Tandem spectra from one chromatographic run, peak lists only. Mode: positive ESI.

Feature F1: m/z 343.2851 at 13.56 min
m/z:
82.0635,95.0833,109.0990,124.9990,138.1287,173.0604,183.0620,184.0733,185.0753,192.8719,198.0549,201.0717,206.1956,207.1040,237.2204,240.2292,256.2532,257.2691,264.2649,265.2628,266.0881,267.2037,283.0693,289.2112,298.0676,325.2460,341.1463,341.1667
Relative intensity:
79,63,48,304,51,53,56,999,72,53,56,46,92,61,46,63,59,71,469,54,54,53,44,49,56,84,48,81

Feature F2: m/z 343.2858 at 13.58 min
m/z:
86.0959,99.1140,109.1015,135.1189,157.0909,159.1186,164.0786,169.0790,179.1287,179.9761,184.0733,193.0875,207.1364,233.0083,236.2419,250.2598,256.2665,264.1427,264.2692,265.2753,272.1491,280.8951,309.0540,312.1951,322.9102,325.1687,341.1574,341.2649
Relative intensity:
52,56,67,54,108,51,46,65,44,49,999,48,46,62,49,67,103,73,365,54,57,60,51,51,59,52,54,78

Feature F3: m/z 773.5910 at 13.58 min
m/z:
124.9991,184.0730,185.0759,769.5961,770.5978
Relative intensity:
88,999,110,105,57

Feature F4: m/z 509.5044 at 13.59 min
m/z:
98.0722,125.0604,193.0852,195.0998,207.2070,223.1024,225.2372,226.2188,239.0884,253.2644,254.2489,255.2481,271.2765,272.2768,274.9466,281.2919,282.2795,283.2796,299.3077,300.3097,310.3147,327.2918,347.0576,406.7943,480.2720,491.4889,507.3272,509.5056
Relative intensity:
37,40,70,37,55,38,39,78,51,147,796,150,194,49,34,213,848,57,269,95,39,38,57,37,37,86,49,999

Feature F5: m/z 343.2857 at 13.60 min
m/z:
101.0573,125.0029,133.0950,137.0979,139.0715,157.0769,161.9695,167.0637,179.1026,181.0880,184.0724,207.1448,211.0330,214.8871,239.0776,256.2654,263.8986,264.2671,265.2744,279.9145,280.8966,285.0741,285.1859,310.1190,313.0705,341.1569,341.2594,341.3565
Relative intensity:
61,103,90,85,63,87,69,85,119,69,999,100,74,92,69,124,69,695,98,114,95,106,69,111,61,130,95,82

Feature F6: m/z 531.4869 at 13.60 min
m/z:
87.0558,98.0707,115.0762,137.0993,157.0859,184.0715,197.1157,218.0932,245.0542,257.0757,277.1447,282.2707,304.1147,318.8005,362.1582,377.1311,470.7917,471.7971,475.2716,489.8149,489.8460,490.3635,515.3299,528.2948,529.2821,529.3112,529.4227,531.4872
Relative intensity:
68,48,63,65,46,45,68,52,69,45,58,60,71,58,45,49,55,52,46,48,46,49,46,58,66,106,66,999

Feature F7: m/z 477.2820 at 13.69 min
m/z:
86.0923,89.0584,121.0600,124.0439,151.0884,163.0160,181.0230,183.1022,206.9927,253.0968,266.8422,276.0616,283.1635,299.1008,307.1109,351.1529,363.1746,403.1976,419.4148,431.3493,434.9856,457.4022,474.2675,474.3365,475.2195,475.2534,475.3246,477.2819
Relative intensity:
31,31,29,45,37,33,34,41,26,35,31,25,58,27,29,43,32,27,29,24,29,30,24,37,32,101,42,999

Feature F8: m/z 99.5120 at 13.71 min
m/z:
80.9400,88.0043,88.9996,96.9499,97.0089,98.0021
Relative intensity:
114,565,124,127,999,163

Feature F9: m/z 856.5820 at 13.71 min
m/z:
137.0543,146.9808,168.0696,184.0728,185.0761,283.0612,285.2175,306.9827,313.2669,342.8843,455.2304,503.3341,514.2441,524.3253,597.4869,619.4595,651.5345,652.5320,673.5226,674.5249,675.5125,797.5121,834.5986,836.7284,853.4503,853.6201,854.5645,856.5894
Relative intensity:
77,662,70,999,153,68,65,74,71,76,68,101,96,80,229,87,108,82,478,136,67,108,67,68,80,94,74,694

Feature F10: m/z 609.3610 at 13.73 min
m/z:
123.1175,139.0346,155.0324,183.0710,199.0611,207.1386,266.2822,267.2870,271.1210,275.0529,282.2795,283.2800,299.3028,309.3275,310.3090,311.3092,329.1627,342.3450,563.5431,565.5701,566.5723,567.5721,589.6023,606.4940,606.6293,607.3899,607.5697,609.3595
Relative intensity:
21,16,26,20,24,18,79,32,22,16,148,22,41,27,136,21,18,16,18,216,31,16,19,20,56,60,24,999

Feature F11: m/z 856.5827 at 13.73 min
m/z:
104.1062,106.9913,146.9813,165.0679,184.0728,185.0778,187.0087,197.1145,242.0572,262.0507,280.8268,305.9835,543.4589,587.5422,597.4961,598.2109,651.5437,660.4556,673.5098,673.5493,674.5139,743.4625,797.5145,798.5036,803.5419,835.5842,853.6013,856.5884
Relative intensity:
86,85,326,70,955,79,77,73,73,119,79,75,67,92,76,73,177,79,202,121,148,66,115,88,70,82,93,999

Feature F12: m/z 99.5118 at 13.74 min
m/z:
83.0876,88.0042,89.0018,89.0204,89.1083,93.0071,93.0461,97.0082,98.0070
Relative intensity:
174,999,613,124,81,166,50,957,358

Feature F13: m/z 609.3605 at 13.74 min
m/z:
155.0678,228.0449,228.1016,247.0831,253.1690,266.2870,282.2782,283.2812,284.2938,299.3076,307.1107,310.3095,311.3122,319.1555,327.3380,340.3523,360.1733,371.1085,411.2137,468.9868,565.5670,566.5594,588.6092,606.6176,607.3202,607.5901,607.6293,609.3615
Relative intensity:
35,24,24,22,21,76,166,36,32,31,26,74,30,21,31,24,32,20,23,21,245,38,40,55,39,27,50,999

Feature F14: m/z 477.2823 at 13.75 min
m/z:
123.0636,155.0316,170.9759,177.1618,181.0562,181.0818,181.1311,205.1310,237.1169,239.1346,250.9575,310.1426,320.0148,323.1169,327.1811,335.1498,365.0193,377.4416,388.2006,413.9539,419.2269,423.2750,474.3105,475.2280,475.2655,475.3641,475.4124,477.2839
Relative intensity:
43,36,63,48,37,85,47,42,35,46,46,47,46,36,41,61,37,45,48,40,51,46,53,50,76,42,43,999

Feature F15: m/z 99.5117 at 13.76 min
m/z:
79.0005,88.0033,89.0039,97.0079,98.0089
Relative intensity:
163,999,174,391,261

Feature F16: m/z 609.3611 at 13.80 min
m/z:
81.0714,123.0410,135.1158,140.0457,141.0867,155.0280,173.1122,235.1874,266.2832,267.2910,271.1203,271.1532,274.0984,283.2824,287.1239,296.1206,309.3238,310.3114,323.3134,340.3634,537.2877,565.5636,594.5199,606.6003,606.6296,607.3203,607.6144,609.3608
Relative intensity:
24,28,25,23,24,30,31,24,61,54,27,32,29,30,26,25,37,80,31,44,37,91,25,48,54,36,46,999

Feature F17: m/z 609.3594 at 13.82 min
m/z:
113.0573,137.0599,139.0254,208.0715,214.9905,225.0516,266.2800,268.2868,271.1118,282.2729,288.1497,310.3049,327.3335,331.1336,340.3583,359.1687,367.2079,403.1902,507.2093,540.0702,560.4453,565.5566,571.5281,606.4164,606.6072,607.3334,607.6315,609.3614
Relative intensity:
27,19,20,20,19,19,94,27,45,27,22,39,47,20,27,28,20,21,19,21,21,33,20,19,25,23,26,999

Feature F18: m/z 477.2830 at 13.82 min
m/z:
101.0714,110.0651,110.1064,118.0861,120.1616,174.9869,191.0660,194.0829,197.0806,225.0631,249.1136,254.9618,256.9737,277.1063,283.9744,295.1306,297.1583,333.1689,363.1655,394.2302,416.3714,417.2890,457.3235,459.3124,470.0188,475.3557,475.4141,477.2797
Relative intensity:
49,33,30,46,45,30,28,37,77,32,39,39,26,28,30,47,39,40,27,29,30,27,45,33,31,71,64,999

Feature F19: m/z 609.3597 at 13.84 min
m/z:
101.0724,123.0406,151.1480,183.0622,184.1071,185.1157,199.0986,206.1031,227.0866,258.1119,266.2828,267.2877,271.1116,282.2860,299.2995,310.3099,311.3126,325.1236,340.3586,348.3442,565.5667,566.3580,566.5786,589.6161,606.4541,606.5443,606.6174,609.3611
Relative intensity:
19,21,18,23,17,23,17,18,27,17,111,41,26,35,26,49,30,17,22,23,58,17,17,25,26,17,19,999

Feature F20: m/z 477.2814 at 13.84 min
m/z:
95.0620,121.0976,122.1036,123.0439,130.1537,157.1035,184.0641,186.9913,201.1661,213.1497,250.1458,279.1147,295.2415,303.1400,375.0486,387.0307,422.2371,429.2640,435.1023,438.1870,458.4536,461.2614,474.1312,475.2375,475.2762,475.4217,475.4548,477.2822
Relative intensity:
31,47,44,43,37,36,43,46,43,37,34,43,35,31,36,38,52,37,40,34,40,30,40,32,52,40,28,999

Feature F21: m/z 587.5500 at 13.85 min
m/z:
101.0713,134.0886,159.9835,193.9534,195.0975,229.1063,250.0674,277.1477,299.1345,306.1254,307.1227,309.3112,310.3111,323.2099,324.2157,362.1891,363.1929,380.1877,418.2068,418.2471,419.2715,474.3138,475.3182,476.3181,530.3805,531.3806,585.2875,587.5508
Relative intensity:
23,22,20,21,29,32,31,22,32,112,33,24,154,23,30,71,53,24,21,140,24,181,31,33,115,47,22,999

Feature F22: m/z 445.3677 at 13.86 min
m/z:
86.0923,86.1006,111.1174,121.1024,139.0758,145.1044,150.1369,151.0734,163.1483,175.0748,184.0698,193.0822,201.0068,204.9804,211.0935,251.1245,255.1750,275.0543,275.2449,289.2762,307.3027,359.0289,389.2937,417.3831,427.3591,443.2335,443.2990,445.3698
Relative intensity:
186,206,361,256,532,196,231,196,517,221,211,331,356,226,231,271,201,211,236,191,191,351,196,291,271,407,848,999

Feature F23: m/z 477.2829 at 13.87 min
m/z:
101.0709,115.9658,137.1335,152.0565,153.0510,153.0893,155.0324,170.0933,181.0359,189.0515,204.9650,224.0993,233.1497,243.0844,245.0601,272.9615,292.2248,359.2670,363.1722,392.2326,419.2552,432.2860,432.3326,445.3218,447.2409,475.2265,475.2590,477.2839
Relative intensity:
25,26,27,28,39,35,27,33,36,29,29,29,36,37,23,26,35,41,26,27,31,36,34,38,32,31,25,999

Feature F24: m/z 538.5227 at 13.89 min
m/z:
82.0641,190.8774,197.1199,236.2367,237.1064,251.0448,252.2696,254.2579,264.2668,265.2715,269.2446,281.2973,282.2755,283.2835,319.9872,379.7990,489.7950,502.4989,503.5011,507.8328,516.9869,517.2834,520.5193,521.5144,535.2856,536.2996,536.7772,536.7971
Relative intensity:
69,80,63,146,75,69,95,78,635,301,115,290,999,94,72,65,86,81,97,61,66,68,550,378,63,97,75,85

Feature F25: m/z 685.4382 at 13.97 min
m/z:
122.0119,137.1308,169.0810,181.0786,184.0748,193.1897,197.0827,237.2211,291.2768,307.0346,307.1327,310.3164,341.1640,369.3597,395.1952,419.2206,424.1626,440.1999,601.5769,625.5098,628.3950,665.0868,682.3817,682.5876,682.6362,683.3759,683.5936,685.4352
Relative intensity:
51,58,51,54,115,51,105,63,54,52,63,57,61,200,71,58,54,65,61,95,69,74,51,63,61,65,108,999

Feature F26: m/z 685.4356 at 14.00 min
m/z:
121.1023,137.0864,181.1158,184.0731,194.1071,203.1056,215.1786,260.1136,283.2803,319.2269,364.1652,367.1685,369.3625,370.3583,406.4266,415.1914,498.2762,526.8058,573.4822,629.5803,665.2505,670.8830,682.4267,682.5515,683.3518,683.3989,683.6008,685.4316
Relative intensity:
28,28,40,108,44,32,28,28,34,53,28,32,71,43,28,27,27,32,29,32,27,29,41,49,36,28,42,999

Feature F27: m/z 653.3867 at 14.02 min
m/z:
141.0479,167.1042,183.0638,184.0656,199.0533,235.1280,243.1180,251.1321,264.2674,265.2895,271.1542,282.2809,315.1386,340.1152,517.2046,523.2795,553.3018,621.4133,631.8900,632.6272,632.7892,633.5899,633.6410,650.6708,651.3656,651.6503,651.8478,653.3888
Relative intensity:
16,16,16,29,19,35,31,19,140,20,28,38,60,18,17,17,16,18,17,53,16,23,53,23,21,26,22,999

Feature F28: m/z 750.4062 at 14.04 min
m/z:
124.9992,184.0738,693.3438,709.3810,710.3879,711.3774,712.3796,746.5756,747.5777
Relative intensity:
57,999,46,317,152,172,63,43,56

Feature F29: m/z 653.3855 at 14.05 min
m/z:
83.0847,126.0255,127.0744,139.0762,173.1340,183.0727,199.0572,211.1973,227.0845,227.1161,264.2705,265.2709,277.1831,281.0636,282.2746,316.1642,353.2025,362.0759,367.1805,387.1544,407.1068,510.2294,619.0015,632.6407,633.6263,634.6465,650.4326,653.3865
Relative intensity:
22,18,22,21,17,17,19,18,17,19,154,51,19,17,54,22,19,18,18,19,19,17,18,54,56,30,17,999

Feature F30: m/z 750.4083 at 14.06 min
m/z:
125.0000,184.0729,185.0790,693.3437,709.3807,710.3824,711.3801,712.3858,747.5867
Relative intensity:
73,999,57,45,316,130,121,40,45

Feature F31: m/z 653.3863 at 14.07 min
m/z:
118.0844,123.0428,126.0606,153.1690,155.0265,170.0606,177.0860,177.1102,181.0816,185.1119,195.1002,199.0553,205.1430,243.0920,264.2679,265.2564,283.2828,315.1829,375.1613,403.1837,419.1909,608.3878,614.6287,632.6385,633.6414,634.6210,634.6506,653.3896
Relative intensity:
20,29,20,22,30,26,19,19,24,18,33,22,22,19,167,23,20,26,21,27,26,25,39,81,24,24,21,999

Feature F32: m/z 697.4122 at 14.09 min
m/z:
124.9985,184.0732,697.4142
Relative intensity:
79,999,502

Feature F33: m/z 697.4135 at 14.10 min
m/z:
124.9983,184.0730,697.4124
Relative intensity:
123,999,651

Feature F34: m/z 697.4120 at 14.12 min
m/z:
124.9988,184.0733,697.4144
Relative intensity:
101,999,603

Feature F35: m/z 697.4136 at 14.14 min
m/z:
125.0003,184.0734,697.4131
Relative intensity:
125,999,640

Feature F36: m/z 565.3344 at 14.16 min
m/z:
83.0928,111.0423,123.1135,146.9872,182.0875,184.9860,185.0779,213.1111,223.0695,223.0882,281.2957,282.2795,283.2845,299.3066,309.3247,310.3075,311.3156,327.3278,403.0018,409.2253,435.4307,440.2256,562.3240,562.3740,562.5240,563.2697,563.4515,565.3342
Relative intensity:
12,10,14,13,12,14,14,11,11,11,22,154,29,35,30,118,67,26,16,12,11,12,11,13,16,15,11,999

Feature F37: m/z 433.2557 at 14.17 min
m/z:
86.0972,87.0559,125.0014,132.0909,137.9127,163.0178,165.0909,174.1423,179.0398,180.0457,183.1320,184.0734,203.0191,208.0378,211.0819,221.2762,228.9951,235.1560,243.1595,263.8936,265.2195,279.0706,293.1797,359.1677,376.2061,376.2471,403.3203,433.2589
Relative intensity:
115,65,85,46,49,61,86,57,46,53,74,124,45,64,57,49,95,53,57,64,47,46,58,47,49,54,51,999

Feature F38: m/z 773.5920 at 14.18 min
m/z:
86.0966,124.9990,146.9830,184.0731,185.0751,769.5960,770.5989,773.5880
Relative intensity:
45,107,46,999,77,105,63,56

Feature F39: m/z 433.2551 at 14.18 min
m/z:
81.0748,104.9859,107.0454,123.1190,151.0735,154.0102,165.1617,166.0920,167.1031,179.1000,190.9996,194.9883,195.0327,197.0759,203.0252,223.0262,240.9449,265.1084,271.1074,280.1431,301.2178,312.3002,367.1933,373.2292,387.0524,430.3695,431.3636,433.2575
Relative intensity:
79,53,56,56,73,65,55,81,51,69,76,58,60,63,58,55,51,106,55,69,58,71,53,56,56,58,78,999

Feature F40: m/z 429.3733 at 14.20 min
m/z:
121.0599,133.1009,149.1034,159.0111,163.1091,165.0905,173.1312,185.0792,191.1079,197.0729,218.0467,234.0759,247.1655,249.0846,289.2252,319.1950,364.8073,367.1879,371.2091,381.3235,407.2527,407.7343,408.7932,427.1906,427.2352,427.2992,427.3458,429.3768
Relative intensity:
185,177,170,143,140,780,136,136,271,147,147,185,350,151,143,173,158,140,140,136,151,158,147,162,347,460,275,999

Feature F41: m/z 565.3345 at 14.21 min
m/z:
87.0316,115.9632,118.0886,123.0406,125.0442,139.0685,157.1042,181.0858,181.1197,184.0759,197.0779,216.8882,237.1079,258.0858,281.2948,282.2776,283.2817,301.2059,309.3351,310.3101,311.3127,379.2484,441.2025,453.2460,519.3299,562.3320,562.4188,565.3339
Relative intensity:
22,24,40,37,27,23,20,21,20,44,28,26,25,25,48,246,64,22,98,213,35,39,20,26,21,33,34,999

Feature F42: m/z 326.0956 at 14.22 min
m/z:
121.1618,136.0940,137.0866,202.8567,210.8832,219.1001,220.8665,230.8709,232.8590,235.8852,237.1018,238.8783,243.8786,245.8944,249.1581,251.9138,261.8654,261.8957,263.8961,264.8945,268.0504,279.9096,281.8907,285.0695,296.0475,296.8585,311.0718,326.0972
Relative intensity:
112,115,120,170,192,120,164,214,107,153,107,238,364,142,110,161,140,610,331,159,189,512,129,161,583,115,714,999

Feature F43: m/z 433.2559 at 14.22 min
m/z:
97.0964,118.9753,147.0462,151.0760,160.1036,166.0574,167.0983,168.9967,174.9834,184.0769,184.9893,186.0977,195.1064,203.0291,251.0749,262.0572,265.1548,266.8446,294.1002,363.1839,387.2817,388.0955,404.7872,405.3036,416.1726,423.2256,431.3993,433.2560
Relative intensity:
67,39,42,41,54,42,41,43,46,69,41,44,44,55,43,48,60,51,41,43,42,46,52,51,42,41,42,999

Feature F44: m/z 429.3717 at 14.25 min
m/z:
85.1011,86.0981,99.0449,149.0396,150.9893,153.9912,154.0887,164.1113,165.0893,166.0949,184.0732,185.0780,186.1394,191.1060,192.1060,198.0193,205.1249,260.2118,267.1168,289.2116,299.2164,315.1861,339.1349,339.1734,411.3578,427.2429,427.3008,429.3717
Relative intensity:
140,143,112,115,100,128,100,121,850,205,252,100,106,152,140,106,115,109,103,128,100,152,118,103,121,314,414,999

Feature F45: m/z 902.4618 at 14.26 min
m/z:
91.0509,146.9796,147.0631,158.9954,184.0704,185.0807,239.9608,250.7356,263.1630,295.1653,295.9700,305.9774,307.9881,309.1540,333.2378,375.1608,473.9105,499.1616,499.2073,501.2344,526.3666,586.2590,731.5656,805.5112,830.4999,859.4080,899.6831,902.4565
Relative intensity:
112,128,155,237,559,108,145,115,128,108,155,999,108,105,118,125,122,148,151,171,108,138,112,108,125,141,164,904

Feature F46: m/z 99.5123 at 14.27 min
m/z:
78.9991,87.9996,93.0002,93.9962,97.0095,98.0018
Relative intensity:
170,71,57,89,999,132

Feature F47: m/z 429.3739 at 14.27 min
m/z:
83.0528,99.1181,123.0428,127.0209,149.0966,163.1096,165.0546,165.0907,166.0896,171.0230,181.0171,184.0711,197.0789,203.1202,209.0834,210.9917,211.0363,216.0141,220.1452,221.1908,225.9977,283.0883,292.1741,357.1643,390.7524,427.2112,427.3095,429.3732
Relative intensity:
213,218,404,186,295,382,202,639,224,306,257,884,218,202,246,218,240,202,197,207,322,295,202,202,202,464,999,732

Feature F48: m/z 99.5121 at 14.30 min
m/z:
88.0040,97.0089,98.0074
Relative intensity:
782,999,115

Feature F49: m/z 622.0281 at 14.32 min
m/z:
117.9564,166.1664,167.9335,212.9160,237.0764,262.2579,263.2611,264.2688,265.9448,266.2867,267.9388,274.9291,290.9254,349.9740,367.0953,371.9741,393.9729,416.9608,477.9802,493.2404,540.0109,558.0320,584.5916,602.5689,603.6012,606.6024,619.4010,622.0292
Relative intensity:
62,54,54,58,59,140,68,183,55,85,89,74,59,62,68,92,83,79,78,59,102,79,76,99,117,55,127,999

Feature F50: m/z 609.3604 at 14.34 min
m/z:
87.0553,97.0592,119.0899,137.0554,157.0310,163.0728,170.0899,177.1019,181.0819,187.0266,200.1029,211.9900,245.2257,271.0952,271.1536,279.1013,280.1482,295.1598,307.1128,310.3065,324.2902,337.0654,521.2047,537.2661,606.3788,606.8710,607.3309,609.3611
Relative intensity:
17,15,14,11,13,15,12,17,14,12,12,11,12,13,12,21,15,13,13,15,16,12,13,25,12,12,27,999

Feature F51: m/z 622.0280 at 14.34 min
m/z:
85.1026,107.0891,137.0929,182.1235,185.9923,232.9182,242.2470,262.2532,264.2683,267.9354,278.1536,280.2684,288.9294,290.0094,413.9808,496.5729,540.0090,574.0376,602.0266,602.5744,603.5855,604.6025,605.6139,619.2644,619.3777,619.4282,620.4334,622.0276
Relative intensity:
34,54,38,35,36,43,37,176,41,73,34,51,53,44,50,41,44,43,37,46,68,120,78,45,48,42,38,999

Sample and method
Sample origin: Homo sapiens
Mass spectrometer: maXis 4G
Study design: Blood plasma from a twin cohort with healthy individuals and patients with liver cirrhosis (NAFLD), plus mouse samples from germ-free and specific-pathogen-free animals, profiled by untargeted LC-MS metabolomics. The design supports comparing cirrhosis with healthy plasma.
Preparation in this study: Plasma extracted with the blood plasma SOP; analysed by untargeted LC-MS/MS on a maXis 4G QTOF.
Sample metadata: clinical group: healthy; material: blood plasma
Dataset: Nobel twin study blood plasma
